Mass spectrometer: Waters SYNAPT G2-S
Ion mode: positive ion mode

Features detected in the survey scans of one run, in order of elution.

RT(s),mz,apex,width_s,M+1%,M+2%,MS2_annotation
136,105.034,6.7e4,13,-,-,
136,220.097,2.5e4,25,-,-,
136,123.045,1.1e4,13,-,-,
136,300.180,1.0e4,29,-,-,
136,304.211,3.6e3,29,-,-,
136,145.029,2.8e3,33,-,-,
136,441.137,2.5e3,25,-,-,
140,202.048,6.5e4,22,-,-,
140,243.134,2.3e4,20,-,-,
140,283.115,2.2e4,34,16,-,
140,397.110,1.4e4,20,19,-,
140,267.120,7.9e3,37,-,-,
140,467.188,7.2e3,29,-,-,
140,180.066,5.7e3,22,-,-,
140,326.196,5.3e3,42,-,-,
140,309.131,4.1e3,41,-,-,
140,385.110,4.1e3,17,-,-,
140,183.101,3.6e3,20,-,-,
140,395.131,3.5e3,17,-,-,
140,293.099,3.0e3,24,-,-,
140,357.115,3.0e3,49,-,-,
140,263.089,2.9e3,34,-,-,
140,353.156,2.5e3,20,-,-,
140,361.145,2.4e3,32,-,-,
140,137.097,2.1e3,17,-,-,
145,302.196,3.5e4,12,18,-,
145,371.166,1.4e4,29,-,-,
145,316.211,9.8e3,24,-,-,
145,274.068,7.7e3,12,-,-,
145,425.177,6.0e3,25,-,-,
145,233.083,3.5e3,37,-,-,
145,209.080,3.2e3,29,-,-,
145,353.083,2.7e3,20,-,-,
148,411.161,1.8e4,25,-,-,
148,367.135,8.4e3,17,-,-,
148,391.099,8.2e3,29,-,-,
148,225.110,6.6e3,42,-,-,
148,350.087,3.9e3,17,-,-,
148,235.131,3.5e3,12,-,-,
148,479.151,3.1e3,29,-,-,
148,191.106,3.0e3,24,-,-,
152,369.152,4.4e4,15,16,-,
152,135.044,2.7e4,20,-,-,
152,146.060,2.2e4,15,-,-,
152,239.089,1.3e4,15,-,-,
152,196.095,5.6e3,24,-,-,
152,201.112,4.1e3,34,-,-,
152,413.177,3.7e3,12,-,-,
152,371.131,3.2e3,41,-,-,
152,391.134,2.9e3,15,-,-,
152,269.136,2.9e3,49,-,-,
152,405.116,2.3e3,34,-,-,
156,374.084,8.2e4,13,-,-,
156,288.084,2.8e4,20,-,-,
156,130.066,2.2e4,13,-,-,
156,211.144,1.2e4,17,-,-,
156,387.126,7.0e3,17,-,-,
156,295.188,3.2e3,29,-,-,
160,451.193,2.9e4,17,24,-,
160,199.022,1.5e4,17,-,-,
160,328.211,1.1e4,41,21,-,
160,423.162,1.1e4,17,21,-,
160,177.128,7.6e3,17,-,-,
160,429.211,6.8e3,25,-,-,
160,234.082,4.1e3,17,-,-,
160,253.180,3.4e3,12,-,-,
160,365.120,3.4e3,17,-,-,
160,373.147,2.6e3,29,-,-,
160,275.162,2.6e3,24,-,-,
160,251.126,2.4e3,61,-,-,
160,467.156,2.3e3,20,-,-,
160,207.138,2.2e3,13,-,-,
165,237.073,6.8e3,12,-,-,
165,265.104,2.8e3,71,-,-,
168,344.206,1.7e4,17,-,-,
168,397.109,1.5e4,20,-,-,
168,191.070,9.1e3,12,-,-,
168,148.076,6.9e3,22,-,-,
168,221.079,6.9e3,17,-,-,
168,213.112,5.3e3,29,-,-,
168,239.126,3.3e3,17,-,-,
168,163.075,2.9e3,20,-,-,
173,279.131,1.7e5,15,-,-,
173,257.149,8.4e4,20,-,-,
173,403.156,4.7e4,25,-,-,C16H28NaO10+
173,399.125,3.1e4,20,16,-,
173,223.094,1.1e4,24,12,-,
173,316.212,1.0e4,25,-,-,
173,130.050,1.0e4,15,-,-,
173,427.193,9.4e3,15,-,-,
173,227.125,6.8e3,29,-,-,
173,307.115,5.4e3,15,-,-,
173,129.067,4.6e3,20,-,-,
173,407.094,4.3e3,25,-,-,
173,262.106,3.8e3,45,-,-,
173,175.148,3.6e3,20,-,-,
173,281.136,2.9e3,25,-,-,
173,471.219,2.9e3,61,-,-,
177,239.089,8.9e3,20,-,-,
177,207.100,6.2e3,17,-,-,
177,193.121,3.8e3,17,-,-,
177,120.081,2.8e3,20,-,-,
180,209.079,7.6e3,15,-,-,
180,304.154,6.2e3,28,-,-,
180,123.081,4.6e3,29,-,-,
180,151.076,4.0e3,25,-,-,
180,381.115,3.6e3,15,-,-,
180,453.208,3.3e3,70,-,-,
180,217.159,2.4e3,28,-,-,
185,191.070,1.8e4,21,-,-,
185,365.121,4.2e3,24,-,-,
185,229.120,2.8e3,37,-,-,
185,469.170,2.7e3,24,-,-,
189,284.186,9.5e4,17,-,-,
189,291.131,1.6e4,17,-,-,
189,463.156,1.5e4,25,-,-,
189,369.207,8.2e3,17,-,-,
189,269.150,6.1e3,13,-,-,
189,449.177,3.5e3,17,-,-,
189,327.106,2.5e3,28,-,-,
189,107.050,2.3e3,24,-,-,
193,387.161,4.9e3,17,-,-,
193,454.209,3.9e3,21,-,-,
193,309.130,3.7e3,24,-,-,
193,427.193,3.3e3,17,-,-,
193,471.219,2.2e3,17,-,-,
197,346.222,2.5e4,20,-,-,
197,345.152,1.9e4,20,-,-,
197,473.199,1.2e4,25,-,-,
197,295.094,7.8e3,17,-,-,
197,409.146,4.2e3,17,-,-,
197,273.167,2.7e3,17,-,-,
197,287.146,2.4e3,24,-,-,
197,429.116,2.1e3,25,-,-,
202,332.243,1.7e4,15,-,-,
202,269.137,3.3e3,17,-,-,
202,239.126,3.2e3,20,-,-,
202,429.185,2.2e3,20,-,-,
205,221.079,2.4e4,17,-,-,
205,411.198,9.8e3,17,-,-,
205,462.233,9.4e3,20,-,-,
205,237.043,9.4e3,17,-,-,
205,293.146,9.3e3,28,-,-,
205,135.081,5.8e3,17,-,-,
205,367.136,5.7e3,17,-,-,
205,243.061,5.0e3,17,-,-,
205,437.106,3.8e3,12,-,-,
205,347.157,3.6e3,28,-,-,
205,469.177,2.4e3,25,-,-,
209,344.243,4.3e4,24,-,-,
209,385.146,3.1e4,15,-,-,
209,302.196,1.2e4,20,-,-,
209,349.089,7.1e3,20,-,-,
209,209.116,6.9e3,15,-,-,
209,225.110,6.5e3,20,-,-,
209,425.142,6.3e3,15,-,-,
209,130.050,4.8e3,15,-,-,
209,401.112,4.6e3,20,-,-,
209,328.212,4.5e3,15,-,-,
209,407.129,3.9e3,28,-,-,
209,330.137,3.0e3,12,-,-,
209,304.156,2.5e3,25,-,-,
209,147.077,2.3e3,20,-,-,
209,365.120,2.2e3,15,-,-,
213,267.122,9.4e3,13,-,-,
213,115.055,8.2e3,17,-,-,
213,326.196,3.4e3,25,-,-,
213,401.142,2.2e3,25,-,-,
213,193.062,2.1e3,37,-,-,
217,230.074,1.7e5,13,13,27,C14H13ClN+
217,383.131,4.2e4,12,17,-,
217,130.066,1.4e4,21,-,-,C9H8N+
217,247.100,1.2e4,20,-,-,
217,167.073,9.6e3,17,-,-,
217,207.100,5.5e3,20,-,-,
217,307.115,3.7e3,32,-,-,
217,497.126,2.8e3,16,-,-,
217,499.115,2.7e3,12,-,-,
222,354.227,5.3e3,33,-,-,
222,233.117,3.2e3,16,-,-,
225,483.147,2.4e4,25,22,7,
225,425.143,6.8e3,16,25,-,
225,425.178,6.3e3,16,-,-,
225,481.131,6.3e3,16,26,-,
225,407.133,4.2e3,16,-,-,
225,313.162,3.1e3,20,-,-,
225,271.152,2.5e3,28,-,-,
225,443.155,2.4e3,20,-,-,
230,241.069,9.7e3,15,-,-,
230,185.115,4.0e3,15,-,-,
233,269.136,3.5e3,20,-,-,
237,274.201,2.4e4,32,-,-,
237,454.207,4.8e3,12,-,-,
237,471.182,3.1e3,15,-,-,
237,451.194,2.4e3,15,-,-,
242,230.073,2.6e5,13,14,28,C14H13ClN+
242,167.073,1.7e4,17,-,-,
242,333.130,9.6e3,28,-,-,
242,328.212,6.7e3,13,-,-,
242,397.147,5.2e3,25,-,-,
242,265.105,4.8e3,37,-,-,
245,286.201,1.0e4,25,21,-,
245,409.147,5.0e3,17,22,-,
245,473.198,2.7e3,37,27,-,
250,369.152,2.9e6,13,15,2,
250,311.149,1.8e5,13,15,-,
250,135.117,4.7e4,13,11,-,
250,265.143,4.4e4,17,-,-,
250,385.121,4.2e4,17,16,-,
250,193.120,3.8e4,13,-,-,
250,107.086,2.8e4,13,-,-,
250,184.057,2.0e4,17,-,-,
250,272.073,1.7e4,32,-,-,
250,391.133,1.7e4,13,-,-,
250,275.128,1.6e4,17,-,-,
250,400.081,1.2e4,21,-,-,
250,231.138,7.1e3,20,-,-,
250,118.066,6.2e3,17,-,-,
250,141.019,5.9e3,21,-,-,
250,105.070,5.8e3,20,-,-,
250,172.977,5.7e3,17,-,-,
250,229.122,5.7e3,40,-,-,
250,199.022,4.9e3,20,-,-,
250,219.138,4.8e3,25,-,-,
250,202.068,4.5e3,21,-,-,
250,223.133,4.3e3,25,-,-,
250,267.121,4.2e3,20,-,-,
250,163.112,3.8e3,17,-,-,
250,165.128,3.7e3,28,-,-,
250,310.086,3.5e3,41,-,-,
250,171.080,3.4e3,28,-,-,
250,159.117,3.4e3,21,-,-,
250,201.128,3.3e3,28,-,-,
250,403.089,3.1e3,41,-,-,
250,147.117,3.0e3,20,-,-,
250,145.102,2.9e3,17,-,-,
250,409.182,2.6e3,17,-,-,
250,177.128,2.5e3,37,-,-,
250,119.086,2.5e3,17,-,-,
250,303.195,2.5e3,13,-,-,
250,128.063,2.4e3,20,-,-,
250,519.219,2.4e3,25,-,-,
250,459.117,2.4e3,28,-,-,
250,337.162,2.3e3,28,-,-,
250,131.086,2.3e3,25,-,-,
250,133.102,2.2e3,17,-,-,
250,235.096,2.2e3,28,-,-,
253,293.146,5.7e5,13,12,1,
253,271.165,2.0e5,13,-,-,C13H23N2O4+
253,429.172,1.1e5,15,-,-,C18H30NaO10+
253,130.050,3.8e4,13,-,-,
253,254.139,2.4e4,13,-,-,
253,147.077,2.0e4,20,-,-,
253,125.097,1.9e4,17,-,-,
253,129.067,1.8e4,13,-,-,
253,315.129,1.4e4,25,-,-,
253,505.240,6.4e3,25,-,-,
253,253.155,5.7e3,25,-,-,
253,455.183,4.0e3,20,-,-,
253,149.133,3.7e3,25,-,-,
253,273.170,3.3e3,17,-,-,
253,385.147,2.9e3,20,-,-,
262,223.073,1.1e4,25,-,-,
262,328.211,8.2e3,12,-,-,
262,253.141,7.1e3,25,-,-,
265,369.151,4.7e5,12,14,-,
265,193.062,3.0e4,12,-,-,
265,391.133,1.9e4,12,18,-,
265,184.057,1.4e4,12,-,-,
265,293.137,1.2e4,12,16,-,
265,193.120,8.9e3,15,-,-,
265,431.122,6.7e3,12,21,-,
265,269.135,6.2e3,20,-,-,
265,275.128,6.0e3,15,-,-,
265,379.099,3.7e3,12,-,-,
270,230.073,6.8e3,12,-,-,
270,232.070,2.2e3,20,-,-,
273,330.227,3.7e4,13,-,-,
273,411.162,2.9e3,16,-,-,
273,235.132,2.4e3,25,-,-,
282,452.192,5.2e3,23,-,-,
282,137.988,3.3e3,206,16,-,
282,165.090,2.0e3,28,-,-,
286,303.086,3.1e4,23,17,-,
286,501.100,1.5e4,20,26,-,
286,385.147,3.2e3,15,-,-,
290,286.201,1.8e6,12,14,-,
290,227.128,5.8e4,12,-,-,
290,249.110,8.3e3,16,-,-,
290,308.183,8.3e3,20,-,-,
290,180.102,2.5e3,28,-,-,
293,267.120,2.7e4,15,-,-,
293,283.085,3.9e3,25,-,-,
293,209.117,2.5e3,15,-,-,
298,330.227,1.1e4,21,-,-,
298,113.964,3.6e3,125,-,-,
298,297.168,3.5e3,16,-,-,
301,429.173,5.8e3,16,-,-,
301,190.933,4.2e3,178,-,-,
306,407.164,6.3e3,23,22,-,
306,344.150,3.9e3,28,-,-,
306,268.910,3.9e3,96,-,-,
310,463.157,3.4e4,12,-,-,
310,151.076,8.3e3,33,-,-,
310,195.912,3.8e3,92,-,-,
310,230.073,3.8e3,16,-,-,
310,247.133,2.8e3,15,-,-,
310,233.078,2.6e3,23,-,-,
314,223.095,2.1e3,15,-,-,
318,170.061,7.7e4,12,13,-,
318,281.117,6.4e3,15,-,-,C18H17O3+
318,115.055,3.8e3,12,-,-,
318,133.065,2.2e3,20,-,-,
321,286.201,1.2e4,12,15,-,
321,151.051,4.5e3,12,-,-,
321,401.178,2.6e3,20,-,-,
321,473.199,2.3e3,15,-,-,
329,328.212,3.9e3,16,-,-,
334,452.191,3.2e3,28,-,-,
334,130.050,2.1e3,20,-,-,
334,345.187,2.1e3,28,-,-,
338,125.097,2.5e3,16,-,-,
342,369.151,1.5e4,15,20,-,
342,298.201,5.8e3,15,-,-,
342,387.162,5.3e3,24,-,-,
342,214.986,2.3e3,20,-,-,
346,267.122,1.7e4,33,-,-,
346,341.120,1.2e4,17,-,-,
346,207.102,3.9e3,28,-,-,
349,519.219,1.5e5,25,-,-,C25H36NaO10+
349,331.228,6.2e4,17,-,-,
349,288.217,3.0e4,12,-,-,
349,285.185,2.3e4,33,-,-,
349,349.237,1.2e4,29,-,-,
349,450.175,9.6e3,15,-,-,
349,374.252,5.5e3,24,-,-,
349,365.192,5.4e3,25,-,-,
349,469.203,4.0e3,15,-,-,
349,473.199,2.6e3,17,-,-,
349,411.199,2.4e3,41,-,-,
349,128.062,2.1e3,24,-,-,
349,141.070,2.0e3,20,-,-,
354,527.187,6.4e3,17,-,-,
354,463.156,6.1e3,12,-,-,
354,180.102,2.5e3,24,-,-,
354,247.133,2.0e3,12,-,-,
354,385.146,2.0e3,20,-,-,
358,253.143,9.4e4,17,-,-,
358,454.207,4.4e4,17,-,-,
358,455.222,4.3e4,17,-,-,
358,435.198,3.3e4,17,-,-,
358,308.186,2.6e4,20,20,-,
358,275.125,2.4e4,12,-,-,
358,201.164,8.7e3,17,-,-,
358,151.112,7.2e3,37,-,-,
358,361.089,5.7e3,13,-,-,
358,431.186,3.0e3,20,-,-,
358,286.201,2.8e3,25,-,-,
358,203.180,2.4e3,22,-,-,
358,427.157,2.4e3,25,-,-,
363,310.201,2.2e6,24,16,-,C17H28NO4+
363,251.128,5.2e4,24,14,-,
363,455.188,2.1e4,17,20,-,
363,273.110,1.9e4,24,-,-,
363,332.183,1.5e4,24,16,-,
363,501.229,8.8e3,17,-,-,
363,131.086,5.6e3,17,-,-,
363,145.065,4.9e3,24,-,-,
363,551.282,4.6e3,29,-,-,
363,292.191,4.0e3,20,-,-,
363,471.155,2.8e3,17,48,-,
363,105.070,2.4e3,58,-,-,
366,565.260,1.2e5,20,27,-,C27H42NaO11+
366,464.191,8.6e4,20,-,-,C23H30NO9+
366,282.111,2.0e4,22,-,-,
366,563.245,1.5e4,20,36,-,
366,347.221,1.2e4,25,-,-,
366,507.257,1.0e4,17,-,-,
366,486.172,7.8e3,25,-,-,
366,529.260,7.6e3,12,-,-,
366,329.211,5.1e3,25,-,-,
366,255.211,4.7e3,12,-,-,
366,307.162,3.9e3,41,-,-,
366,263.126,3.8e3,37,-,-,
366,217.159,2.7e3,20,-,-,
366,247.094,2.1e3,17,-,-,
371,457.204,1.5e5,12,-,-,
371,358.258,1.2e4,20,-,-,
371,479.186,5.9e3,20,-,-,
371,409.146,5.2e3,16,-,-,
371,205.159,5.1e3,12,-,-,
371,318.210,5.0e3,20,-,-,
371,351.141,4.3e3,20,-,-,
371,291.120,3.3e3,34,-,-,
371,399.200,3.2e3,16,-,-,
371,187.148,2.7e3,51,-,-,
371,322.199,2.4e3,37,-,-,
371,161.096,2.2e3,24,-,-,
371,429.173,2.0e3,17,-,-,
375,411.162,4.5e4,12,21,-,
